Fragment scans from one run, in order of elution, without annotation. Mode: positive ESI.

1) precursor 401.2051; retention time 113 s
# m/z Intensity
72.084 16
100.045 5
113.073 8
116.073 15
141.068 11
142.053 12
146.063 8
148.057 5
155.041 8
159.077 100
160.081 20
162.039 8
166.113 5
173.091 10
175.121 5
187.076 29
197.131 12
201.115 14
215.139 5
241.122 5
258.140 5
261.026 6
270.115 5
273.120 5
276.152 6
279.126 8
287.181 8
300.124 6
309.143 4
323.167 6
324.153 5
334.174 3
373.186 5

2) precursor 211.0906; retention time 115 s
# m/z Intensity
118.048 5
123.066 5
139.122 10
142.046 7
145.078 6
154.075 5
155.168 6
167.059 7
168.069 60
169.067 21
173.153 7
179.060 10
180.048 8
183.091 37
192.053 8
196.062 21
197.070 28
211.087 100

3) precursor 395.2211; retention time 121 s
# m/z Intensity
70.067 40
110.072 97
111.075 9
155.093 68
156.093 23
167.123 7
168.091 16
176.087 8
178.835 7
181.099 18
191.078 8
193.108 10
199.100 10
204.137 10
208.120 21
209.112 7
217.119 72
218.121 10
231.095 9
233.093 9
235.115 9
244.161 9
248.111 22
249.100 44
266.125 100
267.127 28
294.109 11
300.146 13
314.166 20
322.166 11
328.140 21
329.135 18
339.202 16
345.169 10
346.155 8
363.174 11

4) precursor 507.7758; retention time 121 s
# m/z Intensity
101.068 14
110.074 21
130.050 14
142.085 15
155.088 22
165.112 13
169.120 13
183.145 12
195.110 24
197.142 13
198.099 14
199.069 14
208.107 29
213.119 21
217.115 100
218.120 15
227.097 23
233.101 13
235.132 18
237.120 28
242.192 13
246.127 29
266.127 21
286.143 13
296.152 14
299.170 17
314.168 46
318.160 18
345.168 21
346.156 28
350.211 14
363.173 25
443.140 13
473.223 35
474.213 26
475.203 18

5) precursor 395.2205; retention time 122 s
# m/z Intensity
70.068 20
71.068 8
86.097 11
110.074 40
129.070 8
134.071 9
141.106 7
155.095 67
168.083 7
176.076 11
179.091 8
183.140 13
199.108 11
207.108 14
208.112 12
211.145 16
217.118 36
225.134 9
227.115 13
232.044 8
235.109 8
245.115 15
249.093 30
260.193 8
266.123 100
276.163 12
279.147 7
286.124 10
300.142 12
302.160 11
307.044 8
315.184 10
328.139 16
339.210 15
345.167 15
363.182 35

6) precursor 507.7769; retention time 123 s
# m/z Intensity
70.067 19
110.068 11
116.067 11
155.099 12
180.115 12
181.097 8
191.078 15
199.108 11
208.107 10
217.118 100
219.124 9
226.119 14
235.123 9
237.120 9
246.124 14
249.106 20
252.158 8
266.124 32
286.143 12
314.170 66
315.169 9
318.156 18
321.171 8
328.184 15
328.679 16
335.183 8
345.164 34
346.157 21
363.174 26
446.219 14
456.209 8
473.220 17
474.212 23
475.211 11
476.262 12
491.236 12

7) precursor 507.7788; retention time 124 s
# m/z Intensity
70.067 14
84.045 7
101.072 7
110.073 26
155.092 16
166.060 8
181.095 7
183.149 10
191.082 23
208.109 12
209.095 6
213.120 7
217.118 100
218.125 11
223.120 11
235.120 7
246.122 10
249.098 12
266.125 49
286.140 8
296.162 9
302.158 7
314.171 59
315.176 11
318.152 8
327.160 7
345.170 24
346.159 21
363.177 31
364.182 10
446.216 9
473.227 19
474.209 37
475.215 6
476.263 9
491.234 11

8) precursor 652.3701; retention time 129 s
# m/z Intensity
70.067 7
117.074 5
157.167 4
181.099 8
198.116 5
203.100 5
207.092 7
208.111 15
209.123 4
211.148 12
213.094 6
215.145 5
217.116 14
218.113 5
244.129 8
257.056 5
262.098 4
276.168 6
278.157 5
296.158 8
314.171 100
315.188 8
321.193 8
322.178 11
323.177 7
328.167 4
339.205 19
354.179 4
391.224 7
392.226 5
409.261 7
427.241 8
436.253 8
437.242 9
582.259 5
634.361 20

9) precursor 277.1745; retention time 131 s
# m/z Intensity
70.067 26
84.045 14
86.097 43
95.072 7
98.066 9
100.077 9
102.057 11
107.975 8
114.059 6
116.096 9
130.051 9
136.078 11
137.071 9
139.077 9
147.075 16
151.121 12
152.126 10
160.105 11
163.047 9
165.137 7
169.132 42
170.130 11
171.146 8
181.136 8
183.151 100
185.156 6
186.094 10
193.026 7
194.114 7
211.144 41
212.104 8
227.105 18
244.135 20
245.157 8
265.210 5

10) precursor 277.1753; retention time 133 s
# m/z Intensity
68.054 6
70.067 45
71.073 6
72.082 7
86.098 27
87.101 14
98.060 15
116.977 5
120.093 10
129.085 5
130.053 21
147.080 15
150.050 5
151.121 21
166.133 6
167.121 5
168.157 6
169.131 27
179.117 6
181.128 9
183.149 100
184.152 9
194.112 13
197.132 6
199.132 7
205.168 6
210.165 9
211.143 55
212.148 9
227.104 22
228.104 9
233.133 5
244.130 37
258.141 8
264.202 10
265.214 6

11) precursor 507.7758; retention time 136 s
# m/z Intensity
71.073 17
98.060 17
110.071 48
155.089 41
181.100 31
191.078 37
215.142 39
217.119 100
218.121 19
227.099 24
229.153 21
230.154 25
237.118 34
238.123 24
244.167 23
246.127 58
247.108 18
266.123 52
286.144 22
294.169 17
300.147 20
312.191 38
314.170 79
329.184 18
337.205 35
343.910 18
345.165 48
346.179 39
363.182 79
391.234 23
431.239 20
473.230 35
474.226 47
475.207 31
476.262 31
491.239 37

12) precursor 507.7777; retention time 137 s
# m/z Intensity
110.071 34
155.092 14
166.061 13
180.112 10
181.098 13
183.149 14
191.081 13
201.126 10
207.117 11
208.113 14
209.089 13
217.120 93
218.123 15
223.120 15
226.116 11
229.150 23
237.115 17
244.166 16
245.162 9
249.103 11
266.120 40
267.132 10
302.170 11
314.174 100
315.175 11
327.161 11
328.180 27
339.209 10
345.170 20
346.163 25
363.182 63
446.216 18
473.231 12
474.215 19
475.223 10
491.232 15

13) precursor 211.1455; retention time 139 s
# m/z Intensity
70.053 5
95.072 15
98.060 11
110.078 9
114.100 12
115.055 10
138.131 54
141.098 15
153.063 12
154.058 15
155.080 11
155.156 22
165.145 10
166.122 14
168.067 53
169.072 9
179.058 12
182.083 23
183.138 28
196.067 36
197.069 100
198.071 13

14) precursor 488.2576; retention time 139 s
# m/z Intensity
70.067 14
82.064 9
120.085 22
136.077 23
146.001 9
147.077 17
181.050 9
187.103 10
195.113 17
196.112 9
211.150 28
215.144 8
217.134 87
218.132 12
224.149 8
227.098 10
229.148 20
231.112 8
233.127 35
234.136 9
244.131 49
245.125 45
246.151 10
259.145 8
260.110 13
261.124 17
277.106 9
284.132 9
319.111 9
325.152 10
334.156 10
341.190 100
342.183 19
348.202 11
461.276 8
464.114 9

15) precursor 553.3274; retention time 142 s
# m/z Intensity
70.067 3
116.069 3
118.083 3
125.068 3
133.067 4
167.084 5
170.047 3
183.148 14
184.105 8
196.062 3
197.122 5
208.100 5
211.146 7
212.102 12
213.092 9
226.129 4
229.153 38
230.116 100
231.044 3
231.117 6
244.132 8
245.115 13
249.146 3
258.028 4
307.184 3
308.158 4
309.149 9
310.153 3
325.184 9
329.194 5
343.205 3
344.190 4
354.151 3
382.217 3
433.784 4
440.259 8

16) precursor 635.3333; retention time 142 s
# m/z Intensity
86.097 14
98.060 7
147.069 7
167.117 7
173.128 7
185.095 6
191.066 6
196.067 7
208.109 8
209.090 8
217.122 34
226.129 7
229.156 11
243.153 6
244.133 23
245.125 12
267.117 7
268.170 10
277.090 7
284.164 7
294.188 7
296.161 26
297.172 8
314.173 100
315.176 15
328.182 9
341.187 35
360.186 10
361.191 6
406.223 6
413.307 8
419.247 12
420.222 7
427.306 6
505.754 7
618.380 6

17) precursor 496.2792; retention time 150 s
# m/z Intensity
70.069 16
104.024 14
110.071 13
116.076 7
141.053 10
147.058 7
155.084 9
169.076 8
170.063 9
171.071 10
183.079 17
183.150 81
184.151 9
185.158 10
199.114 16
215.141 20
229.146 19
230.115 8
231.180 8
238.114 38
240.173 9
253.064 8
266.114 64
267.119 33
281.110 7
312.201 20
329.222 9
351.201 100
352.188 13
353.216 8
357.204 10
379.194 7
380.138 7
383.227 7
418.233 8
462.222 8

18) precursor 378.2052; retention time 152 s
# m/z Intensity
70.066 58
71.073 10
86.095 40
87.054 16
88.072 10
113.033 11
115.050 37
120.082 16
122.057 11
125.073 34
139.088 13
157.059 57
158.068 11
167.082 63
168.086 27
175.069 55
183.152 17
184.106 31
195.076 61
201.121 23
203.069 42
212.106 47
213.104 19
229.154 100
230.156 17
239.139 21
263.138 16
264.136 17
267.139 11
271.139 13
292.128 13
309.145 62
316.149 20
325.187 14
326.177 12
340.161 12

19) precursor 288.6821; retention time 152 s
# m/z Intensity
70.068 7
84.080 5
93.049 6
110.072 100
111.070 5
116.072 14
121.084 5
138.066 11
150.081 4
155.152 4
159.075 4
178.134 50
179.139 6
181.128 3
182.107 5
184.151 4
204.119 3
205.150 4
206.123 10
207.141 4
217.172 6
222.160 4
223.155 77
224.163 16
224.777 3
225.153 4
233.142 9
234.127 3
239.098 4
244.131 3
249.106 5
251.148 20
252.154 9
261.191 5
268.160 4
274.196 9

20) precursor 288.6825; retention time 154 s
# m/z Intensity
70.067 8
83.057 3
86.103 3
93.045 9
95.060 7
110.073 100
111.075 5
116.074 12
117.074 3
161.107 2
178.134 51
179.138 4
206.129 4
223.155 52
224.159 6
233.141 5
251.152 14
259.217 2

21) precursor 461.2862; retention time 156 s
# m/z Intensity
70.067 12
98.060 7
152.023 3
164.057 3
166.082 4
168.104 3
169.131 23
170.133 5
178.128 3
179.091 3
181.127 3
195.110 4
197.126 16
214.082 3
218.146 3
229.161 3
237.189 3
245.130 3
248.050 3
250.153 3
251.144 9
261.128 4
263.141 100
264.145 13
302.152 3
318.232 5
329.153 3
346.206 4
348.193 5
360.192 74
361.196 11
362.207 3
364.080 3
364.221 14
365.217 7
394.945 5

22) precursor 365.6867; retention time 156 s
# m/z Intensity
84.044 8
84.056 7
84.077 14
94.068 11
116.069 9
120.086 10
121.094 7
122.064 9
130.085 14
137.077 5
139.051 6
147.110 8
148.127 5
150.057 5
160.097 7
167.082 100
167.991 6
168.082 20
169.075 5
174.077 7
194.108 5
195.082 7
196.076 6
209.131 12
217.131 23
226.159 10
227.103 7
229.130 5
233.122 5
244.166 56
246.142 7
256.157 6
263.110 7
280.149 8
324.164 8
341.158 6

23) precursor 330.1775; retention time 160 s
# m/z Intensity
70.067 70
72.082 43
84.047 26
98.057 9
100.052 9
102.057 12
120.081 58
121.097 12
134.071 8
138.081 11
139.092 8
141.102 77
143.097 9
149.067 9
151.093 7
152.097 11
167.103 9
169.097 100
183.116 22
199.115 42
200.113 10
209.094 9
213.095 7
217.132 75
218.130 11
225.116 12
227.107 20
229.111 8
233.132 9
245.126 43
247.128 13
270.158 45
298.159 60
299.157 21
300.161 9
316.175 16

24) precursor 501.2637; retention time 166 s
# m/z Intensity
136.073 41
139.092 11
150.088 11
151.121 15
155.078 18
167.076 16
178.137 11
183.147 18
185.164 19
204.140 24
208.164 11
213.085 60
216.102 12
217.130 35
229.138 11
230.115 100
231.115 17
240.173 12
245.136 17
248.151 11
252.139 11
261.127 32
262.119 25
268.170 10
284.132 10
301.194 13
313.150 14
337.224 19
352.174 11
365.221 13
368.160 10
377.198 10
396.162 10
416.189 13
417.230 12
418.181 13

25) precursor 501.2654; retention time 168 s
# m/z Intensity
70.066 11
120.082 14
133.058 10
136.078 23
155.081 24
167.082 6
172.111 8
183.148 19
184.082 9
204.145 10
213.091 27
214.094 6
217.134 27
218.136 8
229.101 10
230.115 100
231.117 8
233.132 23
239.127 9
240.171 35
245.126 23
252.132 12
261.124 22
262.129 9
269.171 7
301.192 8
302.155 7
303.161 7
337.227 29
338.235 6
365.227 12
366.222 6
387.207 16
399.201 13
408.195 11
476.261 6

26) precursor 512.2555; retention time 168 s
# m/z Intensity
108.081 12
118.069 14
120.079 25
136.078 100
147.054 12
148.050 14
155.079 27
183.155 14
198.054 12
217.136 93
218.137 23
230.113 32
231.112 14
233.157 12
240.169 12
243.107 13
245.123 27
248.101 11
263.138 15
266.149 12
273.115 11
284.136 22
301.148 12
302.145 11
308.162 12
314.200 11
316.146 13
345.148 12
359.213 30
360.193 18
365.215 12
430.237 15
472.225 15
484.297 12
501.240 17
503.309 13

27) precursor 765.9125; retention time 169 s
# m/z Intensity
70.067 3
120.084 2
127.088 8
136.076 4
155.082 35
183.148 8
217.131 6
229.155 100
230.147 19
233.126 6
252.136 6
261.123 2
274.150 4
275.146 3
284.135 3
285.138 3
302.153 9
303.152 4
337.230 11
338.235 4
365.218 9
366.224 3
376.224 11
377.226 4
390.184 2
399.192 7
408.192 2
483.363 2
484.291 2
528.276 2
530.297 17
531.290 6
594.325 17
595.336 3
610.338 3
744.395 2

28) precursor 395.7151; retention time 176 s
# m/z Intensity
70.070 28
91.057 10
119.052 25
120.080 32
126.054 10
127.086 36
128.094 10
136.075 63
155.079 44
170.097 11
183.140 11
192.098 10
197.127 12
199.132 13
205.094 14
217.134 100
218.133 14
224.135 10
229.153 19
230.157 11
233.125 71
244.098 11
245.132 34
246.128 23
261.124 51
262.127 13
266.128 11
273.120 14
290.148 16
293.120 13
302.150 17
303.130 10
314.189 11
342.181 16
387.222 11
390.192 32

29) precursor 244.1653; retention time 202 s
# m/z Intensity
130.057 5
140.003 5
147.089 6
158.059 8
159.069 45
160.077 11
162.055 7
172.076 35
173.086 5
181.101 5
183.062 9
184.071 26
185.086 7
186.093 7
199.095 14
200.059 9
202.093 8
242.159 13
244.167 100

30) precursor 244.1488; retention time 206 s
# m/z Intensity
130.066 19
154.058 9
159.068 100
160.073 10
163.063 5
172.074 21
173.102 7
175.060 8
176.075 6
184.074 55
185.082 14
186.086 9
188.072 13
200.074 8
213.085 7
214.119 7
217.105 7
242.158 5

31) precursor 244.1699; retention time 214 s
# m/z Intensity
92.057 4
130.086 3
147.066 3
159.066 53
160.073 12
161.082 2
168.082 4
169.083 2
172.076 9
173.080 4
174.085 2
175.062 5
177.041 3
184.075 17
185.073 2
186.066 3
187.095 4
242.151 14
244.169 100

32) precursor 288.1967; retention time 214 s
# m/z Intensity
130.064 8
132.041 7
134.056 6
146.063 8
147.066 8
156.074 6
158.055 7
159.067 20
161.050 7
162.054 31
172.073 19
173.077 8
175.063 37
183.071 7
184.072 20
185.079 17
186.079 12
187.060 8
188.070 9
193.097 7
194.997 7
199.104 8
200.062 10
214.122 8
216.964 8
223.148 9
240.133 5
270.188 21
272.151 11
286.176 21
288.194 100

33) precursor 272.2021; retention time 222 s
# m/z Intensity
130.069 4
145.040 4
158.061 5
159.068 48
160.070 11
162.046 5
168.082 12
172.076 25
173.077 5
174.017 5
175.062 8
176.803 3
177.958 3
179.057 5
184.076 33
185.081 32
186.089 17
187.089 3
188.064 3
198.093 5
199.091 8
200.071 3
202.083 3
213.075 3
215.099 3
270.183 68
272.199 100

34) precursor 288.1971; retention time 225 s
# m/z Intensity
116.041 6
118.062 5
130.071 4
145.055 7
146.060 5
147.066 9
158.068 4
159.070 77
160.071 16
161.074 11
162.056 9
172.075 19
173.082 7
174.055 8
175.062 26
176.073 5
183.071 9
184.073 29
185.076 11
186.078 9
187.077 5
188.073 5
198.089 32
199.097 11
200.099 6
201.079 5
212.102 9
213.122 5
226.119 4
229.139 5
241.148 7
254.161 6
270.184 83
271.192 28
286.182 30
288.196 100

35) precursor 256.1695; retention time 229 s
# m/z Intensity
118.062 7
128.029 9
130.071 6
140.040 8
143.074 5
144.044 7
146.063 10
147.051 5
156.080 6
157.087 7
158.059 22
159.068 53
160.076 10
162.063 8
162.128 5
172.076 11
175.062 33
176.072 12
177.033 5
182.098 9
183.069 15
184.073 51
186.060 29
188.072 5
189.058 10
197.083 6
198.091 100
199.095 11
200.068 5
202.090 18
212.106 9
216.139 5
224.054 5
225.200 9
226.124 8
256.168 11

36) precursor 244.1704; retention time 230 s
# m/z Intensity
130.065 2
145.054 3
146.066 2
147.065 2
158.062 2
159.067 65
160.073 14
167.076 1
168.080 8
170.055 1
172.074 27
173.081 5
175.068 2
177.055 2
184.077 31
185.082 11
186.086 5
187.077 2
188.072 2
198.093 2
242.153 24
244.169 100

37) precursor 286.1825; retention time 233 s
# m/z Intensity
79.055 5
91.057 5
130.064 14
145.047 4
146.061 9
156.077 5
158.058 8
159.068 70
160.047 8
162.056 16
168.090 5
172.074 18
173.084 13
174.051 7
175.058 16
181.084 4
183.072 11
184.075 50
185.129 6
186.087 5
187.055 4
188.069 7
198.090 24
199.092 17
200.078 5
201.079 5
202.083 5
208.071 5
212.095 6
225.123 4
240.139 7
269.162 5
270.191 8
273.151 4
284.194 9
286.180 100

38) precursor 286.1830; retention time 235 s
# m/z Intensity
130.057 4
132.085 3
146.058 10
156.084 4
158.062 5
159.069 44
160.070 2
161.083 3
162.056 20
163.054 3
171.062 3
172.072 12
173.069 3
174.053 5
175.065 13
176.067 4
182.106 4
183.065 7
184.076 22
185.079 13
186.058 21
188.069 8
197.077 3
198.091 25
199.095 12
200.073 5
201.085 3
212.107 11
226.071 3
228.137 4
240.143 6
254.151 3
268.163 6
270.185 4
284.177 3
286.180 100

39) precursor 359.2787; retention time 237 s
# m/z Intensity
159.063 20
160.073 5
172.068 3
183.128 6
186.090 4
187.086 5
188.064 7
197.077 4
199.095 5
200.113 4
244.140 4
260.164 100
261.169 23
262.177 4

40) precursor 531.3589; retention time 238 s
# m/z Intensity
155.084 8
159.066 5
160.065 8
172.072 6
173.077 5
185.086 8
213.132 6
259.216 5
260.165 100
261.170 13
270.183 74
271.190 10
272.200 67
273.130 7
273.208 15
274.181 15
275.209 5
331.203 5
372.238 16
383.264 5
409.157 5
437.202 7

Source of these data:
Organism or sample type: Pseudomonas aeruginosa
Acquired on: microTOF LC
Preparation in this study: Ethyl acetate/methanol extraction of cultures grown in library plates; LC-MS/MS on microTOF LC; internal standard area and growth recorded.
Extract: ethyl acetate/methanol
Strain: PA14
Genotype: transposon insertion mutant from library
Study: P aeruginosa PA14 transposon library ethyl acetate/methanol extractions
